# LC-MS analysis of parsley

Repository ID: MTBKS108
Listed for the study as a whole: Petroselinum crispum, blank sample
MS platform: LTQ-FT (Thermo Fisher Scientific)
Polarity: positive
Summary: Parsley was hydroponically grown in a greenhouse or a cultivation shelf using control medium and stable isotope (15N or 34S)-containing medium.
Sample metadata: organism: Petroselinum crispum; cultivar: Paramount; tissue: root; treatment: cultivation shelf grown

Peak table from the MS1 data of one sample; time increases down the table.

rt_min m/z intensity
12.88 327.117 3.5e4
12.88 762.279 2.6e4
12.88 942.343 2.5e4
12.88 462.182 2.4e4
12.88 600.226 1.9e4
12.88 1045.388 1.8e4
12.91 398.166 5.4e4
12.91 828.300 2.3e4
12.91 432.172 2.0e4
12.94 685.241 9.9e4
12.94 506.181 3.7e4
12.94 707.223 2.7e4
12.94 847.295 2.0e4
12.94 519.210 1.6e4
12.94 750.200 1.6e4
12.94 416.168 1.5e4
12.97 649.198 6.5e4
12.97 578.230 5.3e4
12.97 487.154 3.4e4
12.97 768.278 1.6e4
13.01 325.108 7.5e4
13.01 408.151 6.0e4
13.01 973.326 5.3e4
13.01 829.284 3.6e4
13.01 523.188 3.4e4
13.01 365.106 2.5e4
13.01 361.135 2.1e4
13.01 271.082 2.1e4
13.01 264.108 1.8e4
13.01 1135.382 1.6e4
13.01 613.844 1.5e4
13.04 307.103 3.9e4
13.04 620.241 1.7e4
13.04 991.338 1.6e4
13.04 649.238 1.6e4
13.08 666.246 1.0e5
13.08 849.229 2.3e4
13.08 472.167 1.9e4
13.11 687.175 9.4e4
13.11 1029.295 1.7e4
